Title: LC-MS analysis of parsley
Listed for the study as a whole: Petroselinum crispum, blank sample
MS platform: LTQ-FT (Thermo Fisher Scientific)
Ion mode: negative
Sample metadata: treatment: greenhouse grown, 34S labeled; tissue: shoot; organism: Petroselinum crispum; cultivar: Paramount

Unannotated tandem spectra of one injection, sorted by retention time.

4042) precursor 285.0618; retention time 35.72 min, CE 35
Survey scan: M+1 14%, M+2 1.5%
VS (over 70%): 152.9699
M (10 to 30%): 151.9361
W (up to 10%): 108.9467,151.1861,163.0182,164.9759,179.1027,225.1154

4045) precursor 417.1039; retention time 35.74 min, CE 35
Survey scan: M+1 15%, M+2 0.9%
VS (over 70%): 241.0392
S (30 to 70%): 152.0212,285.0938
M (10 to 30%): 151.0081,153.0143,163.0525,179.0431,242.1538,267.0620
W (up to 10%): 174.9958,177.0612,207.0784,219.0291,223.0936,286.1841,373.0883,399.1286

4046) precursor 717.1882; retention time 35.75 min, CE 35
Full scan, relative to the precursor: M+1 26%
VS (over 70%): 299.1211,697.8879,699.3579
S (30 to 70%): 311.0317,416.4153,417.2844,496.4878,578.9721,656.4393,672.2536
M (10 to 30%): 306.2995,353.1666,508.4084,527.5965,543.3008,588.2852,594.2606,681.2478

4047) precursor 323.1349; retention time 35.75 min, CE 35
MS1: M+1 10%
VS (over 70%): 112.9815,118.9796
S (30 to 70%): 101.0148,143.0687,160.9962,178.9610
M (10 to 30%): 130.9716
W (up to 10%): 95.0594,124.9882,148.9848,243.1559

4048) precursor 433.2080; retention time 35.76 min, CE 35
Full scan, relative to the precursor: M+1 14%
VS (over 70%): 179.0093
S (30 to 70%): 314.2498,397.3318,414.2352,415.2482
M (10 to 30%): 129.0341,143.1180,160.8513,161.9111,192.9510,194.0943,237.1397,301.0555,341.2714,385.2116,386.9480,413.2772

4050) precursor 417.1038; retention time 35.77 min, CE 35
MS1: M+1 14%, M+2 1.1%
VS (over 70%): 241.1081
S (30 to 70%): 152.0083,285.0745
M (10 to 30%): 151.1072,153.0928,163.0574,179.0778,399.1031
W (up to 10%): 133.0456,175.0759,177.0204,207.1013,219.0406,223.1078,242.1830,267.1036,286.1832,373.1612

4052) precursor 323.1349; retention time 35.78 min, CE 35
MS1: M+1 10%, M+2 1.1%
VS (over 70%): 113.0336,119.0070
S (30 to 70%): 100.9836,142.9968,161.0451,179.0378
M (10 to 30%): 130.9532,149.0315
W (up to 10%): 124.9266,235.0342,244.0194

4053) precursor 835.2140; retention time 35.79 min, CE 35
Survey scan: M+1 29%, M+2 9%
VS (over 70%): 417.1871
M (10 to 30%): 639.4225,714.3787,791.3214
W (up to 10%): 391.1618,427.1497,470.6573,485.3356,507.3325,534.0360,534.9589,551.4695,618.5046,633.4061,658.3577,703.2081,747.3942,816.0455

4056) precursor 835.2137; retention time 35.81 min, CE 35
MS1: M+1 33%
VS (over 70%): 417.1765
M (10 to 30%): 703.5132,791.3305
W (up to 10%): 562.3591,583.1782,613.2273,659.2859,673.3876,679.0587,816.2311,817.1044

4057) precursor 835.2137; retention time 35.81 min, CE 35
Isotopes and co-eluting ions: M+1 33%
VS (over 70%): 639.3787,703.4833
S (30 to 70%): 747.0986,791.8594
M (10 to 30%): 338.8032,375.0696,417.4435,418.1774,470.0755,507.3848,528.0312,574.2258,640.3214,660.3679,712.5093,748.6798,817.2299,818.3945

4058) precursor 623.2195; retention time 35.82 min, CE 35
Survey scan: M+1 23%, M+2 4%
VS (over 70%): 485.1529
S (30 to 70%): 299.2504,347.2311,461.1016
M (10 to 30%): 272.8579,323.1803
W (up to 10%): 239.1273,256.0369,297.1157,298.0930,411.2340,441.2829,471.3235,577.1251,579.2969,593.5220,595.1315,605.2418

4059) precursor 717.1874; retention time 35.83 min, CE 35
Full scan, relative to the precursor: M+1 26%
VS (over 70%): 541.4193
S (30 to 70%): 238.1497,341.0677,394.2859,418.3891,523.4865,699.1545
M (10 to 30%): 474.1024,533.1286,538.1185,588.3640,634.1177,674.2781,684.1039,685.0905,700.0020

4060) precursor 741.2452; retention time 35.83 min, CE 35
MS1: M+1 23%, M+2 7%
VS (over 70%): 579.2480
S (30 to 70%): 603.2441
M (10 to 30%): 441.2200
W (up to 10%): 417.1306,419.2855,440.1132,723.0165

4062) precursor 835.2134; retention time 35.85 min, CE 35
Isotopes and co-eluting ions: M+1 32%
VS (over 70%): 417.2389
S (30 to 70%): 703.3370
M (10 to 30%): 418.1380,509.4299,536.4330,639.3441,640.4112,792.5528
W (up to 10%): 299.2252,421.1747,468.3505,470.2102,511.0289,525.3693,571.3466,704.4160,769.0986,818.1622

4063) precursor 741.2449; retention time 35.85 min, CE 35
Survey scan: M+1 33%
VS (over 70%): 579.1976
S (30 to 70%): 603.1320
M (10 to 30%): 419.2772,441.1615
W (up to 10%): 417.1271,418.1541,440.3252,626.2586,723.4284

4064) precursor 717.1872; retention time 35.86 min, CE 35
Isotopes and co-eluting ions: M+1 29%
VS (over 70%): 426.2565,598.1802,682.4875
S (30 to 70%): 412.9130,486.1590,529.2153,555.2006,699.1401,700.2931
M (10 to 30%): 455.1213

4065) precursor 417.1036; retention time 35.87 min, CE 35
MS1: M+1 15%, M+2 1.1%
VS (over 70%): 151.9708,241.1358,242.0514
S (30 to 70%): 151.1662,152.9737,243.0414,286.0922
M (10 to 30%): 154.0805,162.9961,164.0397,179.0417,180.0040,268.1280,285.0453,287.0812,400.1383
W (up to 10%): 176.9979,401.1208

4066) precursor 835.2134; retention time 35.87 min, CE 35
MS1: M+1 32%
VS (over 70%): 423.1439,818.5749
S (30 to 70%): 356.2975,375.2292,417.1404,456.1803,570.2905,645.6107,661.5419,674.4796,704.4943,705.3959,819.3715
M (10 to 30%): 507.9745,604.4904,634.9323,698.8663,801.2828

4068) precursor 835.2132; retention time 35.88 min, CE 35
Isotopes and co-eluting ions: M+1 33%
VS (over 70%): 537.2048,704.6056
S (30 to 70%): 299.3210,449.6864,489.3554,508.3187,563.3230,573.1750,639.2560,783.0831,801.0856,818.6552,819.4155
M (10 to 30%): 509.3112,576.7104,630.3522,631.1486,675.3627

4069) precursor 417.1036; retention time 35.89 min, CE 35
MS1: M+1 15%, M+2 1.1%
VS (over 70%): 151.9641,241.1840,242.0823
S (30 to 70%): 152.9896,243.1167,286.0885
M (10 to 30%): 151.1572,154.0791,163.0040,164.0098,177.0939,179.0964,180.0099,268.1697,285.1195,287.1693,400.1711
W (up to 10%): 401.2360

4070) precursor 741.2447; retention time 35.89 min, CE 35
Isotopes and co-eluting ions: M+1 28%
VS (over 70%): 580.2342
S (30 to 70%): 578.9902,604.2579
M (10 to 30%): 441.3076,603.1650,666.9864
W (up to 10%): 377.0267,411.1685,417.2339,420.0520,442.1260,553.6901,561.7238,609.9903,710.2763,724.5489

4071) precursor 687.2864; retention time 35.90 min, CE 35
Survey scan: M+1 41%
VS (over 70%): 669.4213
S (30 to 70%): 331.2599,489.6880
M (10 to 30%): 207.0533,323.0569,341.1877,427.0375,480.9261,492.7731,507.0529,511.2500,651.2658,657.2178
W (up to 10%): 301.1861,319.2117,344.7755,349.1847,548.4864

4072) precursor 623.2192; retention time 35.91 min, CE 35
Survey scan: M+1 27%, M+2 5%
VS (over 70%): 347.1717,462.4305,486.2687
S (30 to 70%): 229.1115,298.1542,300.2253,469.8838,478.2303,606.2519
M (10 to 30%): 255.2605,274.2651,283.1871,314.1964,323.7753,348.1788,424.3766,465.4492,548.3782

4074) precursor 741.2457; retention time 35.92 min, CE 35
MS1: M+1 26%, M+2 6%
VS (over 70%): 580.2299
S (30 to 70%): 579.2783,604.3755
M (10 to 30%): 419.3447,441.0240,442.0466,565.9440,603.1727,698.1728
W (up to 10%): 384.4531,439.0620,495.3328,555.3159,642.1750,655.5151

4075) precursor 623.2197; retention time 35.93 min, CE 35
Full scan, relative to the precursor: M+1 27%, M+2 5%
VS (over 70%): 347.3447,462.2858,486.2677,504.2379
S (30 to 70%): 299.0692,342.7332,448.4586,485.5222,580.1605
M (10 to 30%): 239.9650,254.9232,313.2866,409.2560,460.2962,461.3540,470.4197,490.5708,594.4599

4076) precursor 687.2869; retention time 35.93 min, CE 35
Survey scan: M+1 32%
VS (over 70%): 669.2108
S (30 to 70%): 643.3524
M (10 to 30%): 327.3534,375.3023,479.2754,507.4039,543.4853,551.5943,585.6943,621.3889,627.2449
W (up to 10%): 299.3009,393.1618,429.3250,525.0045,600.5837,667.3863,673.2033

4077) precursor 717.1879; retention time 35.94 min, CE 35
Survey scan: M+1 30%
VS (over 70%): 701.1375
S (30 to 70%): 251.0618,395.3198,539.2168,556.2117,613.2571,683.5333
M (10 to 30%): 249.1992,271.1328,287.0795,428.4391,497.4976,546.1566,555.3022,591.4927,593.4974

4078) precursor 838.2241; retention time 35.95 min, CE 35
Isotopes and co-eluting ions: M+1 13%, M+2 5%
VS (over 70%): 421.3217
S (30 to 70%): 641.3436,669.2855,705.2765,751.1738
M (10 to 30%): 406.3390,420.4959,470.0785,553.6025,574.5016,602.1714,642.5629,703.0201,794.4868,819.7858

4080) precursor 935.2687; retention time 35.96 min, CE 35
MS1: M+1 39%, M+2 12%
VS (over 70%): 611.2918,891.2876
S (30 to 70%): 445.2877,592.6434,709.4511,857.8032,917.6401

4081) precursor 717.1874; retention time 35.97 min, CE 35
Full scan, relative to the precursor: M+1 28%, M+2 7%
VS (over 70%): 299.1367,539.3142,675.4937
S (30 to 70%): 251.1534,546.4590,557.3956,613.5780
M (10 to 30%): 224.9642,419.3461,584.3013,603.3116,604.2014

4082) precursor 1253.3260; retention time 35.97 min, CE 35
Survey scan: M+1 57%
VS (over 70%): 1172.8215
S (30 to 70%): 875.4137,1053.5813

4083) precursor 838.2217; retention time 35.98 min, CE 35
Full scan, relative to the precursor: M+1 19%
VS (over 70%): 641.2464
S (30 to 70%): 695.3431,705.0971,705.7000,760.3661,793.9365
M (10 to 30%): 450.2164,474.2159,522.1360,536.9045,627.0341,630.4506,642.4542,675.4251,676.1494,691.0345,801.1082,801.9982

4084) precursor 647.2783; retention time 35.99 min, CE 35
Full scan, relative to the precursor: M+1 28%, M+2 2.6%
VS (over 70%): 509.3454
S (30 to 70%): 417.1707,443.2668
M (10 to 30%): 319.2604,441.3551,467.2040,471.8275,485.3480,612.3793
W (up to 10%): 394.2541,515.3898,527.1969,556.8633

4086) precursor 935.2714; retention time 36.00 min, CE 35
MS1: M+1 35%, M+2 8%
VS (over 70%): 741.3119,783.3035
S (30 to 70%): 917.1740
M (10 to 30%): 371.9581

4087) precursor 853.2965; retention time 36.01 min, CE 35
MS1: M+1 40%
VS (over 70%): 738.2337
S (30 to 70%): 441.0159,553.3187,647.3221,809.4533,835.1586
M (10 to 30%): 457.1940,674.8928

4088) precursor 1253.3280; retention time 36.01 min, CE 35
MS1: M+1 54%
VS (over 70%): 1231.7303,1235.2333
S (30 to 70%): 1208.3284

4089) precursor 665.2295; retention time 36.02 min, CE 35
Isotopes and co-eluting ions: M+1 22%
VS (over 70%): 503.2236
S (30 to 70%): 485.1801
M (10 to 30%): 417.2496,459.2605,505.2430,521.1952
W (up to 10%): 341.1790,441.2448,527.1436,568.6030,621.0285,647.2864

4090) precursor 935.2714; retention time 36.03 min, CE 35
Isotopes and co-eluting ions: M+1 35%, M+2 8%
VS (over 70%): 531.3951,612.0610
S (30 to 70%): 352.0429,471.2365,518.0144,708.6686,756.0709,760.7026,805.1880,889.7672,918.2261
M (10 to 30%): 295.0681,346.0329,418.2989,594.4688,891.9183

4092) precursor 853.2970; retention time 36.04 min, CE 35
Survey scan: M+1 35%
VS (over 70%): 835.6994
S (30 to 70%): 507.0208,585.1204,673.3287
M (10 to 30%): 572.1842,763.7130

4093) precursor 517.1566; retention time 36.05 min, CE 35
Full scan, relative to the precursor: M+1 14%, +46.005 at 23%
VS (over 70%): 499.0508
S (30 to 70%): 473.2204
M (10 to 30%): 337.1769,355.1373,413.2298,471.1366,487.1354
W (up to 10%): 193.1255,417.2124,431.2172,481.1017

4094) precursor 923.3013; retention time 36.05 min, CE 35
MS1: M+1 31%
VS (over 70%): 285.5090,887.8135
S (30 to 70%): 656.9003

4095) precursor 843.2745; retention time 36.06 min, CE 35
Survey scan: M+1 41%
VS (over 70%): 825.4190
S (30 to 70%): 799.1355
M (10 to 30%): 417.0970,442.4570,443.2793,501.2936,505.1771,557.4243,633.3809,659.3873,680.0892,721.2462,755.1631,757.1894,824.3848
W (up to 10%): 666.4265,735.4161,764.7134

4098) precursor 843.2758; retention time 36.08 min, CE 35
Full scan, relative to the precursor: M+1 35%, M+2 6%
VS (over 70%): 825.4728
S (30 to 70%): 417.1254,505.0822,557.2303,824.2199
M (10 to 30%): 295.2371,418.3393,425.3744,442.9169,503.3236,532.6242,543.1596,577.2801,691.2083,694.9489,711.4518
W (up to 10%): 539.1868,667.5692

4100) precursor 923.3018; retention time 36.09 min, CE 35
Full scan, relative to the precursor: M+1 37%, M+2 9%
VS (over 70%): 629.7183,825.0156,905.8078
S (30 to 70%): 336.7687,904.3255
M (10 to 30%): 754.1015

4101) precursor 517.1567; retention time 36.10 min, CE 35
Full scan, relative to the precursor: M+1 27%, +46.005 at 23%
VS (over 70%): 499.0496
S (30 to 70%): 473.1213
M (10 to 30%): 413.2383,471.1108,487.1512
W (up to 10%): 337.1353,355.2335,431.2318,481.1887

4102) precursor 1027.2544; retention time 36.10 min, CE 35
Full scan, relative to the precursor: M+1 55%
VS (over 70%): 839.0521

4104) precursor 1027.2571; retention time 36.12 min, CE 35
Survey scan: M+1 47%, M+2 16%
VS (over 70%): 856.3959
S (30 to 70%): 684.8855,997.5780
M (10 to 30%): 495.1738,499.1961

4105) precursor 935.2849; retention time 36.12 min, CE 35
VS (over 70%): 471.3855,772.1789,772.9637,875.1389
S (30 to 70%): 620.4066,820.6931

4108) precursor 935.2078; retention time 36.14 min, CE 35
VS (over 70%): 499.5450
S (30 to 70%): 493.5496,611.1147,663.1990
M (10 to 30%): 875.7929

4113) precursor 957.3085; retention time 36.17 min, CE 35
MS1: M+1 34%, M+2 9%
VS (over 70%): 839.2525,939.4634

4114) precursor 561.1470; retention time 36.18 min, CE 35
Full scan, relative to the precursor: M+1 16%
VS (over 70%): 517.2064

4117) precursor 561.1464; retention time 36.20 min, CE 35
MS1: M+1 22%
VS (over 70%): 517.1691

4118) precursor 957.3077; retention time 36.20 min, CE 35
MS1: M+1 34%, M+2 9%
VS (over 70%): 789.4077

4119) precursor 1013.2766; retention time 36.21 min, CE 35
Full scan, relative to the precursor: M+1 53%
VS (over 70%): 880.1241
S (30 to 70%): 561.3827,968.5388
M (10 to 30%): 517.3890

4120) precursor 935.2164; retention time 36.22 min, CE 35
VS (over 70%): 470.1608,806.2592
S (30 to 70%): 803.5250,899.5020,917.5524
M (10 to 30%): 455.1060

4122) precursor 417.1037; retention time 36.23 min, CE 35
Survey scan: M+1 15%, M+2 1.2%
VS (over 70%): 241.0853
S (30 to 70%): 151.9768,285.1766
M (10 to 30%): 150.9892,163.1389,179.0249,267.1379,399.2368
W (up to 10%): 132.9863,152.9708,175.0542,176.9483,193.0472,207.0982,219.0984,223.1029,373.1598

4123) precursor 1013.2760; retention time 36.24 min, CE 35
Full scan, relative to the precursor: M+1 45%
VS (over 70%): 994.5387
S (30 to 70%): 763.1375
M (10 to 30%): 594.8764,769.4914,857.6111

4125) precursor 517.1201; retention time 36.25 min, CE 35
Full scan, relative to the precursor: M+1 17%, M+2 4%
VS (over 70%): 473.1928
S (30 to 70%): 499.0425
M (10 to 30%): 413.2234,471.2081
W (up to 10%): 175.0364,281.1633,337.1406,431.2441,457.1417,481.1453,487.0988

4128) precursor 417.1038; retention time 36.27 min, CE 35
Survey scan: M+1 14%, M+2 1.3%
VS (over 70%): 241.0341
S (30 to 70%): 152.0178,285.1011
M (10 to 30%): 151.0357,163.1071,179.0736,399.1446
W (up to 10%): 153.0799,175.0317,177.1040,193.1141,207.0281,219.0635,223.1147,225.1268,267.1333,373.1944

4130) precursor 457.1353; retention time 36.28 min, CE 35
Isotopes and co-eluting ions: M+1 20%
VS (over 70%): 162.9846
M (10 to 30%): 293.1196
W (up to 10%): 233.0796,439.1258

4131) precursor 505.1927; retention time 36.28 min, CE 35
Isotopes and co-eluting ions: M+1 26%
VS (over 70%): 399.0916,487.1976
S (30 to 70%): 445.2090
M (10 to 30%): 174.9751,385.1463,415.1003,417.1277,429.2369,473.1976
W (up to 10%): 156.9887,161.0378,167.0949,173.0024,335.0260,337.3654,387.3813,459.3144,469.3549

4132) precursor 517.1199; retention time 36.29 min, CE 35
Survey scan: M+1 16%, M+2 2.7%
VS (over 70%): 473.1355
S (30 to 70%): 499.2087
M (10 to 30%): 413.2501
W (up to 10%): 281.1959,337.0430,355.1656,431.1333,457.1962,471.1804,481.2265,487.0353

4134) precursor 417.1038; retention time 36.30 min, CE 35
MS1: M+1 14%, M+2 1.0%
VS (over 70%): 241.0933
S (30 to 70%): 151.9958,285.0866
M (10 to 30%): 151.1178,153.0865,163.0376,177.0587,179.0196,242.1473,267.0461,399.1216
W (up to 10%): 175.0334,207.0639,219.1149,223.1327,286.1393,373.2101

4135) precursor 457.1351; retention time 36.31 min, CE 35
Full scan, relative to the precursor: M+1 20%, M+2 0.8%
VS (over 70%): 163.0700
M (10 to 30%): 293.1118
W (up to 10%): 233.1055

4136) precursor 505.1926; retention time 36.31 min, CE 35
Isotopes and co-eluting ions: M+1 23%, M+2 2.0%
VS (over 70%): 399.2296,487.2121
S (30 to 70%): 445.3058
M (10 to 30%): 175.0114,385.0102,387.2250,415.2293,417.2057,429.2686,443.2530,469.2872,473.0482
W (up to 10%): 157.1497,173.0931,192.8687,300.2925,425.1711,461.2384

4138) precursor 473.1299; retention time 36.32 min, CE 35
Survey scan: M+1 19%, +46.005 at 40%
VS (over 70%): 431.1757
S (30 to 70%): 341.1256
M (10 to 30%): 137.0067,413.1563
W (up to 10%): 179.0111,437.3499,455.1848

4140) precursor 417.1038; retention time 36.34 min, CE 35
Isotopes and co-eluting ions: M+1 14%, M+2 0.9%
VS (over 70%): 241.1016
S (30 to 70%): 152.0200,285.1183
M (10 to 30%): 151.1371,153.0681,163.0249,179.0775,242.2020
W (up to 10%): 133.0335,175.1002,177.1418,207.1136,219.0209,223.1941,267.0393,286.1541,373.1513,399.1667

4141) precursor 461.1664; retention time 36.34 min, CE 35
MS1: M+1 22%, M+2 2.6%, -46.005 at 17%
VS (over 70%): 415.0920
S (30 to 70%): 179.1408
W (up to 10%): 161.0290,164.1181,299.1613

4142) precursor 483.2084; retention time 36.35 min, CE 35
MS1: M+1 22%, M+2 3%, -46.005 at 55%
VS (over 70%): 437.2427
M (10 to 30%): 351.3151
W (up to 10%): 307.1027,321.2504,423.2804,465.2585

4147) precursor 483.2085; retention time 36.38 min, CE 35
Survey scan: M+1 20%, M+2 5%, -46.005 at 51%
VS (over 70%): 437.2694
M (10 to 30%): 351.2184
W (up to 10%): 307.2607,321.2752,423.2243,465.4008

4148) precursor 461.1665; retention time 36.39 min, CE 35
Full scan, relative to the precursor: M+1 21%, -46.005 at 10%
VS (over 70%): 415.0576
S (30 to 70%): 179.0775
W (up to 10%): 164.1371,298.1086,299.1251

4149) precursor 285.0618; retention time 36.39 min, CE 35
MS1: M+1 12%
VS (over 70%): 152.9924

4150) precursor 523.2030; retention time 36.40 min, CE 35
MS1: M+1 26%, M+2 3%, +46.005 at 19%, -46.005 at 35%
VS (over 70%): 477.2613
M (10 to 30%): 361.2932
W (up to 10%): 343.1690,425.2217,505.2022

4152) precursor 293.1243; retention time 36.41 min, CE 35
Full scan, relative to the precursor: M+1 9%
VS (over 70%): 130.9787
W (up to 10%): 101.0104,112.9587,119.0228,173.0985
